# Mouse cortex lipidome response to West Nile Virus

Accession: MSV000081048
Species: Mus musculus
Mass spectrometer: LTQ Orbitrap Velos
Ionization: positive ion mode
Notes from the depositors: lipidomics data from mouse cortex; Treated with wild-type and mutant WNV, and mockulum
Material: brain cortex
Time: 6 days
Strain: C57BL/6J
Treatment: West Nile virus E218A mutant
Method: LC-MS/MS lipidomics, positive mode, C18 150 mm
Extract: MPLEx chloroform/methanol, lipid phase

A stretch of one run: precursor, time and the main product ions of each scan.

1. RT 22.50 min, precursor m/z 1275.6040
peak_mz: [469.046,525.076,526.277,581.245,582.245,583.324,637.218,638.325,639.293,639.922]
y: [6,13,3,27,29,25,50,100,60,5]

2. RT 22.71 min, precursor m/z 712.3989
peak_mz: [184.057,342.993,449.291,571.582,597.519,614.461,653.420,669.695,694.478,695.526]
y: [41,18,18,54,27,46,47,37,56,100]

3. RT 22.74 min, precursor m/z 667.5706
peak_mz: [256.174,278.314,279.257,280.334,294.255,296.219,370.318,591.527,609.551,650.537]
y: [18,21,18,21,32,78,38,100,63,17]

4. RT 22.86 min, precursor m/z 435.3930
peak_mz: [154.085,171.101,320.938,322.924,400.436,401.450,417.468,418.372,419.411]
y: [42,100,2,3,4,1,5,77,1]

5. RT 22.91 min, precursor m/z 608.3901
peak_mz: [183.960,209.251,283.127,317.322,425.319,506.436,508.383,552.352,590.414,591.394]
y: [100,2,2,2,4,3,2,3,12,5]

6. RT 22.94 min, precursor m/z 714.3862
peak_mz: [181.026,184.073,245.093,283.109,313.119,339.171,369.182,557.206,613.268,669.330]
y: [4,2,2,5,11,2,55,31,100,99]

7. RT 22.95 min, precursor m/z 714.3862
peak_mz: [184.043,524.322,655.128,669.349,670.395,696.554,697.888]
y: [2,1,1,100,2,1,1]

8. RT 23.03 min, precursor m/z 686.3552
peak_mz: [221.116,397.268,401.460,403.229,420.003,440.157,545.314,546.635,608.380,668.470]
y: [33,51,34,67,32,39,63,57,50,100]

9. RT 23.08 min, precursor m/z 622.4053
peak_mz: [184.037,339.975,392.368,510.556,548.220,562.457,563.148,566.287,594.152,604.364]
y: [46,100,9,11,8,14,26,12,34,22]

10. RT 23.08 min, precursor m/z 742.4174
peak_mz: [184.073,221.083,369.181,375.171,557.202,600.429,613.267,660.290,669.329,699.438]
y: [100,31,44,15,19,10,89,9,85,9]

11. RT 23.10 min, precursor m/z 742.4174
peak_mz: [321.161,601.496,643.656,644.440,668.966,669.573,697.414,698.323,699.390,723.452]
y: [55,59,48,60,100,68,44,51,44,98]

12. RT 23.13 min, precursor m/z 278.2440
peak_mz: [124.065,137.120,140.005,142.146,153.970,170.213,177.203,241.929,243.247,261.233]
y: [11,3,3,4,3,3,8,3,21,100]

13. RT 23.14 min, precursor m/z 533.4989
peak_mz: [349.352,362.710,392.432,431.435,432.316,453.399,488.380,515.656,516.496,518.071]
y: [8,4,5,6,15,3,100,15,7,3]

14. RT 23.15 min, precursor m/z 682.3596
peak_mz: [313.171,416.487,541.490,559.629,608.613,613.394,637.271,639.713,663.642,664.660]
y: [33,53,77,34,45,34,68,53,73,100]

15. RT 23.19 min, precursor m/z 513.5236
peak_mz: [256.196,257.189,258.224,495.453]
y: [52,100,52,1]

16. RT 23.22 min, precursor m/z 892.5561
peak_mz: [184.073,256.262,257.266,337.022,393.085,525.180,581.241,636.290,637.295,709.461]
y: [96,100,56,25,46,57,98,45,65,28]

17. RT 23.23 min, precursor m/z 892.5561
peak_mz: [636.456,637.317,751.634,769.586,805.475,833.576,849.477,856.666,860.539,874.567]
y: [19,100,16,11,10,100,30,16,10,81]

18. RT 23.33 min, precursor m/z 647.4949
peak_mz: [194.052,205.987,220.131,223.048,318.178,320.196,350.168,351.217,352.281,519.434]
y: [20,29,33,35,53,62,100,25,19,27]

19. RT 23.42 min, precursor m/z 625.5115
peak_mz: [313.234,314.086,341.344,360.908,388.239,390.344,419.358,528.379,607.430,608.481]
y: [38,29,22,17,55,20,100,20,28,46]

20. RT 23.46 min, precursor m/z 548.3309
peak_mz: [128.005,263.972,281.995,341.329,342.277,420.072,443.275,529.538,530.363,531.290]
y: [2,2,2,100,2,2,2,5,6,2]

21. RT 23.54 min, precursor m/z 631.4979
peak_mz: [273.229,318.281,347.346,350.332,407.216,571.490,587.541,601.452,613.503,614.244]
y: [34,60,69,30,39,48,30,40,34,100]

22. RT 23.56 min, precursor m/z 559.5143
peak_mz: [418.346,444.410,459.382,461.341,471.460,503.225,523.320,541.326,542.441,550.366]
y: [27,5,5,26,7,5,6,100,11,29]

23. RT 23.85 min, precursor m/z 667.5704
peak_mz: [326.975,341.382,411.290,487.200,502.614,527.388,607.302,610.399,625.557,649.358]
y: [67,100,63,50,31,33,85,48,29,59]

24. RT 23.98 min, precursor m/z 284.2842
peak_mz: [157.068,164.202,165.154,185.165,213.188,247.243,248.208,249.221,266.243,267.221]
y: [3,3,3,3,4,7,28,51,47,100]

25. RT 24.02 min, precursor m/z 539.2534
peak_mz: [131.049,141.014,144.026,158.988,174.925,230.993,253.092,389.142,483.179,520.451]
y: [4,2,2,46,13,39,18,1,100,1]

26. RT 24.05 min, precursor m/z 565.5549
peak_mz: [184.072,248.243,265.225,266.310,267.281,282.239,283.233,284.221,425.287,548.383]
y: [1,2,1,2,2,48,100,49,6,2]

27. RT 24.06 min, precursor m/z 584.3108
peak_mz: [311.135,405.422,427.347,443.060,528.299,536.447,539.385,565.480,566.386,567.453]
y: [16,14,12,100,30,12,18,43,39,16]

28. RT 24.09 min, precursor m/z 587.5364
peak_mz: [341.290,342.352,396.389,447.393,489.344,527.410,542.363,545.364,569.500,570.432]
y: [33,48,21,100,65,21,17,56,48,41]

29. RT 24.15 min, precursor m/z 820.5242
peak_mz: [658.445,661.560,679.432,697.372,722.568,732.661,760.115,761.373,777.524,802.562]
y: [9,6,33,10,11,8,9,100,11,79]

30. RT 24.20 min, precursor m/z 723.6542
peak_mz: [582.641,625.572,653.673,663.420,664.403,667.436,679.898,691.521,705.500,706.687]
y: [98,68,21,18,17,19,16,22,100,20]

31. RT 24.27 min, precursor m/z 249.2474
peak_mz: [122.160,136.126,137.146,138.103,149.094,150.036,164.157,179.129,193.080,221.063]
y: [23,100,14,16,9,41,27,33,26,13]

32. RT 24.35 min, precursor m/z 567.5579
peak_mz: [283.230,284.313,312.200,426.282,495.404,511.604,522.332,533.864,549.035,549.639]
y: [39,25,19,100,42,20,20,21,40,66]

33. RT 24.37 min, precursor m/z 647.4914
peak_mz: [184.048,318.203,366.388,380.178,437.300,506.504,585.315,605.405,629.648,630.472]
y: [20,18,15,29,18,100,22,28,45,54]

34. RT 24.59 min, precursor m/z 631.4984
peak_mz: [194.115,206.115,208.130,220.130,236.125,250.141,318.240,320.255,334.234,631.500]
y: [8,33,9,29,4,59,21,6,18,100]

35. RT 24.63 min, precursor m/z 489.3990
peak_mz: [457.405,458.411]
y: [100,40]

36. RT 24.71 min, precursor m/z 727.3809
peak_mz: [183.966,386.205,628.596,629.554,668.264,683.277,684.388,708.498,709.522,710.526]
y: [100,3,12,9,4,4,3,9,5,4]

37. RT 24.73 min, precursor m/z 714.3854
peak_mz: [459.202,616.647,629.259,652.480,655.954,668.629,669.461,670.375,696.719,697.484]
y: [15,19,15,16,22,24,100,53,22,16]

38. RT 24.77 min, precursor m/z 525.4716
peak_mz: [435.398,465.203,467.294,468.489,469.172,470.125,480.447,493.517,507.377,508.423]
y: [100,32,16,7,74,15,7,8,55,6]

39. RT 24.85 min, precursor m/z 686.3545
peak_mz: [386.387,429.083,449.531,496.504,588.479,626.588,627.548,643.401,667.765,668.554]
y: [34,29,28,29,93,29,100,62,28,52]

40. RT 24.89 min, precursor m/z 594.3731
peak_mz: [339.964,341.296,392.272,440.373,453.341,464.291,482.320,575.466,576.435,594.368]
y: [11,78,9,6,8,26,100,6,17,14]

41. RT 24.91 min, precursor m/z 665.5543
peak_mz: [106.867,170.116,184.073,185.076,277.216,280.262,294.242,461.377,462.384,492.376]
y: [6,6,100,14,22,9,51,6,6,6]

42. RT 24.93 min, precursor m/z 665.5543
peak_mz: [167.938,173.086,382.187,526.796,549.405,567.640,605.192,609.514,647.510,655.040]
y: [32,26,45,33,53,98,36,100,40,30]

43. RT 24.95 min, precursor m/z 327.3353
peak_mz: [142.955,250.812,252.120,267.241,271.327,281.316,282.112,283.223,309.186,310.128]
y: [6,30,7,14,13,66,28,12,100,18]

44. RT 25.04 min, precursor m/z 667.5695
peak_mz: [248.110,355.428,382.801,429.363,535.419,545.444,609.623,636.536,649.436,650.320]
y: [26,29,35,25,29,51,30,25,73,100]

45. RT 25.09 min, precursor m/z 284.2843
peak_mz: [143.121,151.119,185.215,214.160,228.273,247.297,248.247,249.249,266.222,267.249]
y: [2,3,3,3,3,6,12,47,18,100]

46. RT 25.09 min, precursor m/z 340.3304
peak_mz: [95.085,97.101,102.957,109.102,111.117,128.953,214.949,280.269,322.309]
y: [100,46,34,57,48,52,35,32,58]

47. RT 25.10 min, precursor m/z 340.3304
peak_mz: [87.987,123.035,171.965,185.196,185.980,265.290,269.276,304.376]
y: [12,45,21,26,37,57,100,24]

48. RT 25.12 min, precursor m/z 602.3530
peak_mz: [165.960,219.165,241.093,384.172,385.083,602.350]
y: [10,2,1,37,1,100]

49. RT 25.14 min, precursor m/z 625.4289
peak_mz: [203.093,237.217,339.352,367.269,406.254,407.151,453.496,527.697,566.141,612.615]
y: [19,28,72,27,100,79,28,25,17,31]

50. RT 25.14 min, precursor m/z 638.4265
peak_mz: [353.186,354.190,393.085,394.088,465.235,525.174,526.179,581.233,582.238,582.316]
y: [23,28,12,13,7,14,46,13,100,14]

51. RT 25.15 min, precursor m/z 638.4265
peak_mz: [353.127,354.258,526.251,551.535,558.335,564.602,581.460,582.239,583.291,638.425]
y: [3,2,7,1,1,2,18,100,6,25]

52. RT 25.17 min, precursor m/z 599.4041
peak_mz: [164.114,219.174,220.177,221.180,230.769,313.275,320.222,344.199,353.188,543.190]
y: [2,89,100,35,2,3,3,5,4,2]

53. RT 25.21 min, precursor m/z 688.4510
peak_mz: [184.083,403.988,409.308,470.228,518.475,547.560,596.482,601.440,603.548,656.393]
y: [100,24,38,33,20,26,21,45,36,26]

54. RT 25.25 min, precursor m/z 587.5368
peak_mz: [392.301,447.379,489.523,527.273,531.457,532.345,545.365,569.392,570.356,574.916]
y: [74,39,28,27,46,33,62,91,100,22]

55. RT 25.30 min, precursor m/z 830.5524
peak_mz: [183.996,496.453,629.553,644.525,672.447,689.546,794.573,812.564,813.331,830.559]
y: [28,2,3,3,14,2,39,69,3,100]

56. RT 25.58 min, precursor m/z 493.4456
peak_mz: [341.323,375.325,385.264,400.746,421.477,434.418,449.486,457.303,475.214,476.474]
y: [16,15,9,9,100,10,10,10,49,20]

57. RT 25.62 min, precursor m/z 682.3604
peak_mz: [194.020,226.122,244.073,244.133,341.304,353.185,439.342,525.178,581.240,637.299]
y: [5,4,24,8,10,5,4,18,100,42]

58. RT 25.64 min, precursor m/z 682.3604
peak_mz: [187.999,202.122,249.052,341.209,477.394,479.450,623.637,626.652,664.470,665.486]
y: [27,28,27,29,66,31,49,25,100,42]

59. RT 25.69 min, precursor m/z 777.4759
peak_mz: [135.081,184.073,189.126,191.142,321.181,455.998,566.321,671.239,744.987,751.362]
y: [11,12,5,100,6,5,4,5,5,5]

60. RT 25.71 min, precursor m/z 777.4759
peak_mz: [377.301,422.318,584.519,636.509,640.441,679.592,690.433,696.369,745.760,759.534]
y: [7,8,13,14,11,7,8,100,8,26]

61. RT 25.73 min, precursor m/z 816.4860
peak_mz: [341.335,631.492,649.550,675.520,718.464,728.593,729.440,757.667,798.518,799.446]
y: [3,12,8,2,2,5,100,3,11,5]

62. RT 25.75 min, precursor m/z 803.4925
peak_mz: [227.786,547.414,662.615,680.500,698.462,718.205,743.671,760.459,771.523,785.540]
y: [12,15,14,16,26,13,12,22,15,100]

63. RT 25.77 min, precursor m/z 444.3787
peak_mz: [263.169,325.329,342.265,371.205,381.438,384.375,386.187,399.358,426.424,427.301]
y: [6,10,7,6,59,13,13,100,44,44]

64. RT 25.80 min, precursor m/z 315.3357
peak_mz: [185.126,187.083,200.025,203.180,227.040,241.223,269.144,270.967,297.262,298.252]
y: [15,25,16,15,23,38,33,16,100,20]

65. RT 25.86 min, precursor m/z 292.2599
peak_mz: [124.048,163.153,164.149,213.175,215.209,222.149,247.298,257.241,274.133,275.165]
y: [9,9,7,9,7,22,10,8,73,100]

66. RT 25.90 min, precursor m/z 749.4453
peak_mz: [464.206,605.628,607.598,650.548,651.491,693.428,705.780,730.710,731.546,740.232]
y: [29,34,17,88,100,20,31,23,53,57]

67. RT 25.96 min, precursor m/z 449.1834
peak_mz: [294.315,295.318]
y: [100,53]

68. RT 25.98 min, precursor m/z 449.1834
peak_mz: [147.000,165.063,212.948,242.939,294.259,295.273,393.041,417.146,431.364,432.419]
y: [5,3,2,100,14,55,7,30,7,4]

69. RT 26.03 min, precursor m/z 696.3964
peak_mz: [171.137,191.143,199.168,205.121,227.199,490.268,582.279,638.343,678.392,696.406]
y: [42,43,24,32,40,87,44,92,22,100]

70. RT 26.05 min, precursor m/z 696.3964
peak_mz: [422.357,429.188,439.204,555.346,565.510,598.523,617.373,638.305,677.421,678.509]
y: [29,29,23,22,27,27,22,100,39,83]

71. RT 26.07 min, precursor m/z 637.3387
peak_mz: [165.031,229.098,239.083,241.062,297.124,353.187,525.218,581.197,581.280,637.341]
y: [16,3,2,8,13,100,26,4,94,85]

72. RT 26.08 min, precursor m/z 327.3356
peak_mz: [98.984,102.868,109.098,126.968,184.205,240.023,257.225,259.750]
y: [100,21,22,19,28,20,21,23]

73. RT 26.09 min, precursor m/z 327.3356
peak_mz: [126.044,216.920,250.990,253.139,268.253,271.211,281.220,282.260,285.344,309.269]
y: [7,5,100,8,8,6,35,8,9,41]

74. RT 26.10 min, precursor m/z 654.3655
peak_mz: [341.277,396.455,398.135,531.145,592.125,595.460,599.213,626.686,636.266,649.035]
y: [35,35,55,30,30,28,42,34,100,36]

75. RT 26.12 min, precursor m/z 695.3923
peak_mz: [115.075,117.091,184.073,275.200,289.143,292.227,353.186,525.210,581.278,637.340]
y: [2,4,4,3,2,4,19,3,35,100]

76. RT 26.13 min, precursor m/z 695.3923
peak_mz: [373.193,428.221,494.550,527.486,583.366,636.718,637.484,638.446,666.383,676.697]
y: [41,70,37,41,48,53,100,36,51,92]

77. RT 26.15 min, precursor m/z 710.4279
peak_mz: [121.064,171.116,184.073,189.127,353.186,525.215,569.421,581.277,637.340,710.430]
y: [2,2,2,5,21,6,8,38,100,10]

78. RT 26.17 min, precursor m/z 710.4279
peak_mz: [451.160,482.347,612.640,637.326,650.197,652.361,667.395,691.685,693.097]
y: [1,1,4,100,1,1,1,2,1]

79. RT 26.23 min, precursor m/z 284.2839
peak_mz: [164.193,171.155,178.204,199.199,247.290,248.253,249.231,266.239,267.258,284.284]
y: [3,3,3,4,5,45,52,78,100,35]

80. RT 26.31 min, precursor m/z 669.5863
peak_mz: [393.370,409.372,499.370,507.567,611.470,613.379,614.388,624.303,651.413,652.589]
y: [19,16,47,29,23,100,40,17,70,53]

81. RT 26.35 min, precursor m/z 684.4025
peak_mz: [381.014,429.054,509.291,543.402,561.424,626.475,638.625,639.404,641.348,666.500]
y: [6,18,5,100,5,8,25,87,9,19]

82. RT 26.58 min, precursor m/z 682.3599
peak_mz: [133.086,165.030,297.124,353.187,377.241,525.166,525.228,581.210,581.286,637.347]
y: [7,3,4,43,3,3,2,6,24,100]

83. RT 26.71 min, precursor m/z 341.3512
peak_mz: [229.142,269.331,285.247,295.364,296.220,307.350,310.836,323.226,324.927,335.104]
y: [30,39,100,30,36,51,33,83,68,38]

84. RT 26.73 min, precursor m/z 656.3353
peak_mz: [161.093,225.107,315.263,343.285,395.277,450.363,558.552,637.601,638.646,639.556]
y: [21,15,16,23,21,24,41,18,29,100]

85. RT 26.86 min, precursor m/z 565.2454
peak_mz: [215.100,223.117,279.110,341.286,377.255,453.068,465.164,509.291,546.496,547.387]
y: [12,5,29,4,23,9,3,100,8,7]

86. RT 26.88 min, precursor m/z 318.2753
peak_mz: [99.044,100.922,103.961,116.897,132.077,142.967,158.174,178.974,300.268,318.276]
y: [5,6,5,5,4,5,4,5,30,100]

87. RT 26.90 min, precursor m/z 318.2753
peak_mz: [140.022,156.842,188.202,209.068,232.889,255.220,256.142,282.274,300.347,301.329]
y: [10,29,27,29,32,19,12,55,100,79]

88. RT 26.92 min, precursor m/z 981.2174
peak_mz: [716.639,717.615,893.679,895.810,896.507,922.667,944.594,945.845,962.736,963.767]
y: [100,66,30,24,31,37,27,33,50,49]

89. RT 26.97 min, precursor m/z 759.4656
peak_mz: [217.095,219.073,468.151,524.254,574.445,605.597,630.215,686.280,741.487,742.478]
y: [12,23,29,100,5,6,71,20,10,12]

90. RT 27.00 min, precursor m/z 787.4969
peak_mz: [221.003,239.099,240.027,524.316,548.455,549.359,646.552,744.389,769.393,770.276]
y: [13,9,5,5,21,51,12,11,100,10]

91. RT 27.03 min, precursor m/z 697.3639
peak_mz: [334.318,341.378,412.299,572.057,598.389,599.729,638.269,641.271,653.318,680.588]
y: [25,24,26,29,45,100,28,40,27,31]

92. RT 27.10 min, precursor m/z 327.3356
peak_mz: [175.025,251.068,253.228,263.308,271.249,281.323,282.351,299.184,309.258,310.355]
y: [8,100,22,14,40,58,9,9,57,21]

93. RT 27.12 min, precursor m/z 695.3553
peak_mz: [383.428,401.418,455.515,511.117,545.390,610.142,663.407,664.819,676.642,677.464]
y: [51,35,45,46,37,46,58,38,68,100]

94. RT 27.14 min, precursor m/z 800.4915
peak_mz: [124.075,184.073,204.057,221.083,233.084,341.303,395.314,562.350,659.412,739.382]
y: [39,100,20,95,16,38,20,40,35,65]

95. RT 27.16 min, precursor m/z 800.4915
peak_mz: [221.115,239.158,562.458,659.484,702.522,713.441,741.457,757.543,782.441,783.449]
y: [8,5,48,9,4,7,7,13,100,8]

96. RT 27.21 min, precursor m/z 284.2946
peak_mz: [136.042,185.103,192.207,213.162,247.163,248.184,249.200,265.292,266.218,267.213]
y: [3,3,3,5,6,58,42,5,100,88]

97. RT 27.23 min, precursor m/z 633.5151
peak_mz: [95.085,109.101,165.112,194.115,206.114,220.130,318.239,320.255,336.250,633.516]
y: [4,3,3,100,16,97,23,21,21,37]

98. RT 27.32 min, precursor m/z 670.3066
peak_mz: [227.256,280.253,298.268,299.287,354.323,355.276,572.466,611.467,612.449,653.243]
y: [6,5,14,8,5,5,5,19,17,100]

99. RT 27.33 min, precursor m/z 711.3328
peak_mz: [418.345,590.534,591.534,612.990,613.696,626.277,666.064,692.865,693.632,694.538]
y: [54,55,87,91,63,68,65,80,68,100]

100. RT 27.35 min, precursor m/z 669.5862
peak_mz: [242.156,256.272,280.352,298.277,332.231,354.371,571.644,610.562,611.674,613.348]
y: [13,11,22,51,23,15,15,11,100,10]
